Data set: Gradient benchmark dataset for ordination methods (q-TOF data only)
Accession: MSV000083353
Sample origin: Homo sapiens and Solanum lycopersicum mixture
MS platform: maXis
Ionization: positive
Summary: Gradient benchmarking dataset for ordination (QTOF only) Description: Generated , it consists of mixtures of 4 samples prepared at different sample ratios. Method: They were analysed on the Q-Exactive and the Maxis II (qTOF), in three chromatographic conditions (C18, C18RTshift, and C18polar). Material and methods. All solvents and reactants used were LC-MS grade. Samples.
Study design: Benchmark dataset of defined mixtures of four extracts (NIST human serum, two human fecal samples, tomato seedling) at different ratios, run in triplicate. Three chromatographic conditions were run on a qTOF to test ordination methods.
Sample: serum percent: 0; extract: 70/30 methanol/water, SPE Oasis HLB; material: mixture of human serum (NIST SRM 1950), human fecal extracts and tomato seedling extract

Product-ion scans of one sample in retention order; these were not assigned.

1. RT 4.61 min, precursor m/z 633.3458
129.0717|47,130.0826|91,131.0852|100,143.0839|47,144.0999|80,159.1145|51,187.1485|53,274.1100|94,472.3389|70,504.3122|53

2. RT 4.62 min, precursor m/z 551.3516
124.0732|6,136.1115|56,137.1137|4,180.1013|100,181.1041|11,259.1813|38,260.1876|4,301.1917|7,426.2748|7

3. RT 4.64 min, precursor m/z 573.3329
95.0844|8,146.0594|11,148.0723|14,202.0835|100,281.1629|10,315.1689|55,316.1734|15,327.1710|23,328.1711|9,551.2874|21

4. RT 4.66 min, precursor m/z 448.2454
105.0700|20,116.0691|18,132.0102|100,133.1015|17,143.0843|21,159.1152|25,287.2020|17,342.2283|17,388.2318|30,402.2480|24

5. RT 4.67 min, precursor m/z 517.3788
104.1075|4,184.0733|46,185.0766|5,264.2691|4,449.2639|6,487.3782|21,488.3798|6,515.3339|7,515.3766|10,517.3854|100

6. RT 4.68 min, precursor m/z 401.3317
97.0630|12,115.0846|100,116.0697|27,133.0942|22,133.9690|18,147.1157|16,159.1171|15,173.1302|12,201.1650|12,331.9583|12

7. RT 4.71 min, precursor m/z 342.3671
107.0818|6,164.9810|6,184.2051|16,185.1277|7,185.2123|7,186.2223|100,187.2201|21,200.2011|7,202.2157|93,294.2867|7

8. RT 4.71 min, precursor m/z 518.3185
104.1075|18,124.9995|6,141.0651|30,184.0733|100,185.0744|5,252.2651|9,264.2678|43,394.1982|5,417.3075|6,515.3621|6

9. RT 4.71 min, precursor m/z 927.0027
143.1173|20,187.1074|100,343.1405|26,371.1400|81,456.2287|39,484.2268|75,499.2901|20,583.2897|65,584.2957|29,723.3573|23

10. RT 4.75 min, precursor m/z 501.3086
171.0751|96,180.0772|69,199.1465|69,264.2646|87,339.2736|66,353.2828|69,424.2570|67,483.3051|98,499.3354|100,499.3844|96

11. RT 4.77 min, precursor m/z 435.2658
147.1155|3,187.1468|5,213.1659|3,215.1806|5,295.1538|6,333.2395|16,357.2409|12,358.2425|3,375.2465|9,435.2719|100

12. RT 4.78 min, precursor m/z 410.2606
98.9831|8,109.0998|7,143.0779|9,201.1620|10,238.2513|100,239.2600|13,256.2637|17,357.2833|17,358.2770|7,410.2568|10

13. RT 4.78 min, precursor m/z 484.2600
137.0495|8,149.0938|21,149.1285|8,155.0073|8,187.0554|7,189.1234|17,225.2241|9,299.2602|100,300.2651|25,312.2531|14

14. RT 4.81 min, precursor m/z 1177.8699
339.2685|6,357.2793|100,358.2827|25,375.2898|17,376.2935|4,785.5942|12,786.5978|6

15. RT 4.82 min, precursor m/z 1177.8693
339.2686|6,357.2791|100,358.2824|24,375.2898|15,785.5934|9,786.5981|5

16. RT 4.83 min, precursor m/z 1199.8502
415.2824|100,416.2864|25,433.2931|12,807.5767|11,808.5781|5

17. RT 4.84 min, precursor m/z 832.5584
155.0102|14,216.0629|6,229.0470|9,268.2633|6,299.2586|100,300.2620|18,379.2248|8,422.2674|19,440.2780|53,441.2760|12

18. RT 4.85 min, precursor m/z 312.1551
103.0524|5,131.0477|18,141.0689|75,142.0730|9,169.0644|100,170.0686|9,197.0602|33,199.0755|28,227.0707|41,228.0740|7

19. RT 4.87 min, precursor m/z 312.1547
103.0532|6,131.0484|12,141.0690|87,142.0725|9,169.0644|100,170.0679|11,197.0602|33,199.0750|25,227.0701|40,228.0749|6

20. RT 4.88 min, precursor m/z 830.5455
155.0103|7,216.0636|6,268.2641|6,299.2584|100,300.2613|15,379.2256|9,422.2681|19,440.2775|49,441.2765|12

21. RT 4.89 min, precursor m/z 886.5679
155.0092|7,268.2672|6,299.2576|100,300.2637|23,379.2265|10,422.2664|18,423.2690|7,440.2773|45,441.2797|12,447.3129|5

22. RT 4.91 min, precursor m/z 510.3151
137.1067|100,201.1631|19,215.1812|12,229.1596|11,236.0875|12,321.2554|17,339.2669|22,457.3574|13,475.3701|36,493.3822|16

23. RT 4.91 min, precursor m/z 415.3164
145.0986|31,147.1164|24,173.1319|27,213.1627|39,215.1807|38,227.1797|24,254.2009|24,255.2087|27,397.3116|100,398.3130|38

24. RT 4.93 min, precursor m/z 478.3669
104.1058|80,109.1016|8,132.1013|21,149.0968|17,150.0955|11,165.0920|45,166.0950|9,189.1275|13,205.1225|13,478.3732|100

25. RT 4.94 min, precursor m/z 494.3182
104.1049|10,141.0631|12,165.0899|15,179.0697|6,184.0734|100,185.0782|8,194.9999|8,299.2596|6,336.2911|11,476.3308|6

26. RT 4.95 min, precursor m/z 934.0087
171.1141|18,187.1082|83,274.0865|17,343.1458|22,371.1388|90,456.2284|28,484.2252|100,485.2261|29,597.3099|58,598.3133|17

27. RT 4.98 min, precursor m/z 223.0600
149.0231|19,162.9704|18,169.0362|30,171.0159|17,190.9983|100,196.9722|28,207.0339|89,208.0341|32,209.0121|86,210.0102|23

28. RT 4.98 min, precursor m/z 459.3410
165.0921|25,175.1516|21,177.1633|65,189.1642|22,219.1745|22,299.2590|52,419.2169|100,435.1858|30,453.1933|21,459.3436|22

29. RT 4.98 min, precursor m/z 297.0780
207.0272|15,223.0288|22,225.0430|83,227.0215|14,248.9900|21,265.0203|40,266.9997|76,281.0543|24,283.0293|100,284.0332|22

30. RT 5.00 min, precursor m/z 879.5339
216.0637|8,268.2637|7,299.2582|100,300.2624|19,379.2261|8,422.2684|21,440.2774|52,441.2793|13

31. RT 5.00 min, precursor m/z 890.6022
155.0096|4,216.0620|4,268.2643|9,299.2594|100,300.2639|21,379.2263|13,422.2693|28,423.2694|5,440.2781|82,441.2796|25

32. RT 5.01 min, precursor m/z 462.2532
151.0743|22,165.0861|15,191.1056|19,195.0011|14,299.2586|58,401.2037|16,419.2171|100,420.2224|26,459.3494|11,460.3552|10

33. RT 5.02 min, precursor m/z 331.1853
173.0605|21,191.1062|24,197.0960|24,215.1068|100,216.1106|16,225.1277|33,229.1232|16,243.1383|22,267.1742|34,285.1854|47

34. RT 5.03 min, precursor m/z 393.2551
215.1083|10,267.1764|9,285.1854|15,286.1888|4,307.1670|36,308.1703|11,353.1720|100,354.1751|20,371.1821|9

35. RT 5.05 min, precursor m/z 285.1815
169.0999|16,173.0584|21,182.0715|16,183.0794|19,197.0947|42,200.0834|20,203.1086|16,215.1055|100,216.1104|15,225.1277|27

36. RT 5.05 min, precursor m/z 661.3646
191.1046|6,215.1058|12,243.1399|9,267.1741|20,285.1847|100,286.1889|21,303.1956|15,331.1904|66,332.1939|16,333.2017|14

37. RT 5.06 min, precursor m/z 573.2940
155.0097|14,239.2366|4,313.2740|100,314.2775|21

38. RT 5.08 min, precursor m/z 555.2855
98.9844|16,109.0970|5,155.0102|100,156.0152|4,239.2331|16,313.2727|33,314.2775|9,492.3223|6,552.3202|11

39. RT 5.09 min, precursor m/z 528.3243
201.1639|16,211.1482|12,215.1795|26,229.1594|18,236.0919|38,321.2576|26,339.2686|52,340.2723|15,492.3121|100,493.3152|33

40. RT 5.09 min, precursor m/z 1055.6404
339.2671|8,492.3118|100,493.3146|32,494.3192|6,510.3230|33,511.3262|10,528.3313|26,529.3360|7

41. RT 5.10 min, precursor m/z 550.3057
187.1480|9,236.0971|5,321.2576|8,339.2700|12,397.2710|7,492.3100|9,532.3062|100,533.3093|37,534.3092|6,548.2742|22

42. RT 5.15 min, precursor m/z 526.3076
149.1303|17,165.0896|19,177.1286|18,211.1462|17,215.1776|25,229.1614|19,236.0912|46,321.2596|32,339.2675|56,492.3113|100

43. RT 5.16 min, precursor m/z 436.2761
95.0851|10,109.0972|17,147.1142|10,264.2694|100,265.2739|17,282.2835|35,283.2834|10,362.2465|9,375.2546|12,436.2751|10

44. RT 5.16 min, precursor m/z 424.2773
165.0951|20,185.1364|12,203.1094|9,252.2707|100,253.2713|17,255.2096|8,270.2799|31,313.2077|8,322.3086|12,331.2305|8

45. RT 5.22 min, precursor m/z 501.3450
141.1020|16,185.1020|16,189.1680|22,203.0677|34,205.1181|21,315.1108|16,337.2744|80,481.3263|27,483.3033|20,499.3434|100

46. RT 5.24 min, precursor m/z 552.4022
165.0916|68,166.0953|12,167.0688|16,184.0754|11,442.3676|30,457.3167|10,516.3875|100,517.3931|32,534.4058|20,535.4038|11

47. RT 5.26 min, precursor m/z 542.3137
104.1060|28,146.9814|27,184.0722|7,337.2739|17,338.2792|4,483.2501|100,484.2535|29,485.2568|4,502.3329|5,542.3214|8

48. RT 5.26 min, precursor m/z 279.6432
104.1049|39,124.9994|34,136.9297|18,154.9429|15,172.9504|17,180.9565|15,184.0738|100,190.9634|44,198.9690|36,216.9797|26

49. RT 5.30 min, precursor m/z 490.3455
85.0265|21,104.1053|100,107.0860|12,119.0857|14,132.1019|30,144.1018|13,184.0728|11,187.1441|12,196.0613|35,490.3495|33

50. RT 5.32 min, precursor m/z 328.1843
103.0531|27,131.0475|100,132.0521|10,161.0594|15,169.0984|4

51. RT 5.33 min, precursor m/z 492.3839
104.1057|100,105.1129|8,132.1021|22,165.0920|21,183.1165|10,184.0756|10,196.0579|16,437.1983|13,490.3338|7,492.3906|83

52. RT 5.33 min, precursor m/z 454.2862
98.9829|10,155.0100|24,239.2362|8,257.2482|10,282.2799|9,313.2741|100,314.2768|22

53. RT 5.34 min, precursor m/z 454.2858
95.0848|5,98.9823|5,109.1000|4,155.0101|14,239.2379|5,257.2481|13,282.2825|9,313.2741|100,314.2774|22

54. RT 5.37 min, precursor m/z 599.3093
155.0099|13,247.2459|5,265.2569|5,339.2908|100,340.2960|24

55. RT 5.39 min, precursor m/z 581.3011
98.9843|31,109.0972|8,111.0791|8,121.1038|14,135.1160|8,155.0102|100,156.0140|8,247.2416|13,265.2525|21,339.2932|46

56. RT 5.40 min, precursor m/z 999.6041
189.1634|36,201.1649|55,203.1788|34,235.1341|61,391.3033|44,409.3130|30,437.3086|100,453.2999|28,455.3161|30,481.2947|33

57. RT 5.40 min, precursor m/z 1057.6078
119.0853|3,155.0668|6,159.0637|4,201.1682|3,213.1101|3,339.2959|5,436.3019|4,541.3155|6,621.2999|3,1057.6229|100

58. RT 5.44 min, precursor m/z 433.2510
95.0822|9,135.0769|9,163.1147|9,165.0900|12,175.1134|17,255.2102|14,273.2261|9,289.2179|15,331.2234|29,433.2564|100

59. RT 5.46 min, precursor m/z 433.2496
135.0790|23,136.0854|17,147.1179|26,161.1304|20,165.0915|64,255.2106|20,331.2281|100,355.2175|34,373.2332|53,375.2518|17

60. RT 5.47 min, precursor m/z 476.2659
137.1304|14,149.0955|17,165.0925|100,176.9890|19,195.0044|18,196.0668|12,203.1078|13,313.2757|26,385.2154|12,433.2328|29

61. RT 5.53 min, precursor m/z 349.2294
98.9742|56,116.9866|100,120.9760|27,134.9976|66,135.0733|31,153.0079|34,165.0523|32,195.0188|32,289.2169|32,293.1522|39

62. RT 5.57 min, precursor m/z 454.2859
282.2801|19,313.2740|100,314.2773|20

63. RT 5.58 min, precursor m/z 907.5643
216.0621|5,282.2799|7,313.2744|100,314.2781|19,393.2412|10,436.2835|25,437.2858|5,454.2940|78,455.2964|17

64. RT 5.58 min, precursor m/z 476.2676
120.9658|7,165.0915|62,195.0043|28,313.2737|56,314.2764|10,415.2234|16,433.2349|100,434.2368|18,449.1948|6,467.2142|6

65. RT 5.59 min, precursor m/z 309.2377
79.0521|14,81.0686|18,91.0524|31,93.0678|39,95.0843|100,105.0697|37,107.0844|38,109.1008|38,119.0840|14,121.1010|20

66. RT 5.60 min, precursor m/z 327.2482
91.0537|49,93.0688|49,95.0843|100,105.0691|34,107.0841|61,109.1002|52,119.0850|15,121.1008|27,133.1014|18,135.1162|24

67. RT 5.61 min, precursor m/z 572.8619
190.9617|17,228.9801|28,246.9907|13,431.1878|19,449.2003|100,450.2068|17,467.2087|61,468.2092|9,491.2205|12,519.2028|11

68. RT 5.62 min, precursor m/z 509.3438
98.9742|42,177.0066|28,192.1100|62,305.1777|33,307.1591|100,323.1908|41,325.1707|61,347.1906|35,365.1998|45,425.2215|43

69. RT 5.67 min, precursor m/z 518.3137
104.1054|37,146.9817|19,184.0727|7,286.0292|4,313.2752|21,314.2770|6,459.2504|100,460.2528|23

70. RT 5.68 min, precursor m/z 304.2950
91.0531|57,105.0680|12,107.0854|8,119.0848|9,133.1004|10,145.0992|8,147.1176|12,159.1196|7,212.2377|100,213.2403|16

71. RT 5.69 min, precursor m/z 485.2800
98.9835|9,155.0101|13,173.0212|6,239.2366|4,313.2749|100,314.2772|19

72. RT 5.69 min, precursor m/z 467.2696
98.9830|5,149.0957|85,150.0995|12,155.0090|10,175.1120|23,189.1274|100,190.1304|17,203.1420|15,313.2722|10,411.3622|5

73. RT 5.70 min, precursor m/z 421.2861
128.0679|43,146.0827|49,151.0759|36,165.0888|100,175.1141|28,177.0869|38,401.2176|31,401.3503|45,403.3699|35,419.2813|83

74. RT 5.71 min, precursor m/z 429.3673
145.0592|10,149.0955|100,150.0992|11,174.1036|9,175.1116|14,177.0916|7,189.1275|53,190.1301|8,203.1433|11,427.2831|7

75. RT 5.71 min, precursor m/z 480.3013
95.0874|7,121.0975|8,135.1158|9,165.0912|84,166.0961|17,205.1244|8,247.2404|6,308.2930|9,339.2899|100,340.2927|26

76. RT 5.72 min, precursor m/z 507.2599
104.1062|15,176.9899|57,184.0727|28,195.0031|100,269.0453|18,313.2743|99,314.2765|14,353.2707|13,415.2227|18,433.2277|8

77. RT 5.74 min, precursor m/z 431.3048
133.0996|8,145.0580|13,147.1149|9,149.0966|100,150.1015|9,161.1324|13,174.1051|10,175.1124|16,189.1266|71,203.1427|10

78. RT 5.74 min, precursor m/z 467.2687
98.9845|10,149.0961|100,150.0992|15,155.0122|15,175.1124|9,189.1271|90,190.1301|13,191.1051|12,203.1432|19,313.2740|48

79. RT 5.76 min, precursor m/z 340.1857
103.0536|40,112.0746|61,131.0489|100,132.0515|12,136.0722|10,138.0922|23,161.0614|25,164.1075|39,178.1249|16,179.1320|40

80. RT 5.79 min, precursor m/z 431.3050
106.0488|33,116.0338|17,135.1153|8,145.0604|100,149.0947|12,233.2262|18,251.2382|16,255.2101|8,280.2636|34,331.2254|14

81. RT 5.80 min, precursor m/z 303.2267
91.0531|67,92.0583|18,105.0680|20,121.1006|19,145.1024|14,147.1148|13,159.1163|13,212.2379|100,213.2450|14,229.1968|14

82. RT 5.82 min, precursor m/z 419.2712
110.0721|24,147.1203|29,165.0918|69,175.1469|31,317.1807|21,317.2446|19,335.1900|100,353.1958|48,384.3349|38,417.2612|39

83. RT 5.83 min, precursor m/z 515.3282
151.0851|4,340.2942|5,479.3131|13,497.3272|100,498.3279|27,499.3310|9,512.3402|4,513.3308|10,513.3647|9

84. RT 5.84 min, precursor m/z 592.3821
154.0978|5,157.0986|9,182.0930|8,199.1189|19,200.1066|4,217.1298|100,218.1319|12,261.0986|8,320.1406|8,592.3909|46

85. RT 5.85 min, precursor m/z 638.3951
134.0604|100,135.0637|11,152.0710|65,153.0763|5,173.1320|11,187.1506|5,201.1625|4,343.2290|16,635.3994|6,636.3983|5

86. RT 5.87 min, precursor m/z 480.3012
165.0910|80,166.0941|10,308.2959|19,309.3006|4,339.2913|100,340.2944|21

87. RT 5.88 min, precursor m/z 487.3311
161.1369|14,173.1315|28,177.1651|100,178.1672|16,187.1468|54,189.1636|20,233.1523|32,247.1706|37,313.2767|17,337.2728|34

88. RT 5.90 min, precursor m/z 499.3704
184.0728|74,201.1618|12,337.2752|25,339.2870|25,415.3196|19,459.2535|56,469.3647|10,475.2113|19,497.3512|14,499.3774|100

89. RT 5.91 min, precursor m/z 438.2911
155.0107|5,266.2850|100,267.2891|16,284.2967|18,364.2621|6

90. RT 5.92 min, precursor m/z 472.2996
134.0593|5,160.0383|8,165.0919|9,178.0499|38,196.0599|100,197.0643|10,372.2528|5,454.3008|5

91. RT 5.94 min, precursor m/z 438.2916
155.0104|5,266.2848|100,267.2878|17,284.2952|20,285.2976|5,364.2606|5

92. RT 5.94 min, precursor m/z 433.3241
161.1338|38,175.1466|23,187.1488|26,189.1644|52,271.2102|24,273.2237|28,283.2427|54,289.2170|100,290.2235|26,301.2543|27

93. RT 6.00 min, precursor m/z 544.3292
104.1061|26,146.9815|18,339.2907|17,485.2668|100,486.2683|23

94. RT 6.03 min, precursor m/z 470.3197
85.0279|74,98.9844|80,105.0691|42,133.0999|42,144.1015|47,145.1005|40,147.1162|35,155.0112|100,205.1595|35,327.2919|73

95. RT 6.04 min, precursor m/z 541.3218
86.0956|6,104.1063|55,144.0800|38,146.9803|21,184.0717|12,339.2898|23,379.3130|8,485.2648|100,486.2709|7,504.3410|6

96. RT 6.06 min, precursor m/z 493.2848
98.9838|23,121.1014|17,135.1142|15,155.0107|94,165.0914|27,176.9916|17,184.0728|37,202.0528|30,265.2565|20,339.2919|100

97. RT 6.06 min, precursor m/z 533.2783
176.9919|32,184.0717|22,195.0029|100,269.0414|23,339.2914|56,340.2874|12,356.2946|17,441.2325|9,442.2410|8,514.4382|17

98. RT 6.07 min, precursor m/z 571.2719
112.0753|35,192.1020|54,201.0554|52,310.1450|46,336.1587|35,338.1411|38,373.1082|46,401.1042|32,486.1933|100,487.1957|36

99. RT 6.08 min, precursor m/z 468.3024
98.9829|39,149.0969|4,155.0105|100,173.0210|4,229.0487|5,327.2885|24,328.2953|4

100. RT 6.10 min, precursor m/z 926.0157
171.1116|21,274.0887|29,343.1440|21,371.1396|87,456.2300|36,484.2248|100,485.2278|23,597.3082|65,668.3401|31,739.3901|20

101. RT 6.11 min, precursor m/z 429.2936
107.0843|22,149.0967|37,185.1348|29,229.1604|32,267.1752|43,285.1859|22,315.2321|37,393.2829|46,411.2899|100,412.2959|21

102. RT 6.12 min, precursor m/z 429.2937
173.0961|18,185.1307|20,229.1599|29,267.1761|40,285.1879|30,297.2206|19,315.2330|29,393.2817|41,411.2921|100,412.2938|25

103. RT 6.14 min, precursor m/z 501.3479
180.0669|11,297.2198|8,327.2880|41,328.2954|8,335.2569|8,340.2983|19,347.2503|13,469.3690|14,498.3562|8,499.3772|100

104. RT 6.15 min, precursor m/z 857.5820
297.2216|9,298.2294|5,315.2343|30,393.2805|6,411.2880|22,412.2878|10,429.3028|100,430.3034|30,431.2965|6,501.3589|9

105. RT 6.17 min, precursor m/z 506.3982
104.1059|100,105.1128|4,132.1013|31,503.3669|5

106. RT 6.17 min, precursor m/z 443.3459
123.1149|13,147.1155|13,149.0946|19,165.0912|100,175.1131|15,177.0913|24,191.1006|12,205.1223|27,217.1273|13,425.3617|13

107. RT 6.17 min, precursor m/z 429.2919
133.1010|36,165.1260|30,173.0977|32,185.1323|43,229.1625|27,267.1742|28,271.2090|28,315.2325|29,393.2835|39,411.2914|100

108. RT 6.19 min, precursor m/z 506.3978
104.1064|100,105.1105|6,132.1017|30

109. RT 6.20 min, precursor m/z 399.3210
93.0695|9,115.9642|9,133.1025|17,135.1162|9,137.0594|100,138.0649|9,151.0755|9,163.0737|19,177.0909|63,191.1082|30

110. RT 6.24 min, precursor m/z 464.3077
136.0746|17,149.0954|18,151.0769|9,165.0493|10,182.0812|9,189.1285|16,190.1290|6,292.3016|100,293.3008|26,310.3132|30

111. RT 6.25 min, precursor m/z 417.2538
137.0592|100,161.1314|20,177.0900|45,191.1090|46,313.2148|36,315.2320|28,355.2210|21,357.2415|40,359.2539|21,415.2505|23

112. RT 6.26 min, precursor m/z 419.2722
91.0551|30,125.0192|39,137.0614|100,161.1345|33,177.0900|89,185.1303|39,317.2438|31,337.2034|55,357.2460|85,417.2654|85

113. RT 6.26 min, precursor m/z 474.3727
104.1061|100,107.0870|10,132.1007|31,133.0991|13,149.0967|27,163.1119|9,177.1629|23,189.1632|15,203.1806|25,205.1602|23

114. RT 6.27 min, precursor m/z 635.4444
243.0894|5,261.1026|12,317.2085|6,337.2047|35,338.2078|14,339.1846|7,353.1772|7,355.2175|100,356.2193|15,370.2076|5

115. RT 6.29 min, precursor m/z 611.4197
157.0995|5,175.1408|5,187.1573|6,300.1609|5,317.2120|100,318.2158|23,320.2054|6,320.2571|48,353.2139|5,609.2691|6

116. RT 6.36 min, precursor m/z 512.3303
135.1162|48,136.0400|47,149.1315|54,154.0513|47,177.1288|51,184.0746|77,236.0929|100,323.2749|34,341.2844|46,494.3297|76

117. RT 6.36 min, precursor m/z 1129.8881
149.1346|7,155.0702|6,195.1385|8,209.1535|6,249.1848|9,323.2774|14,341.2852|28,342.2883|7,359.2966|100,360.3000|30

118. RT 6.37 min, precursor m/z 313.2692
91.0533|75,93.0687|79,95.0833|75,105.0690|100,107.0837|74,109.0997|51,119.0847|85,121.1003|79,133.1010|71,135.1167|50
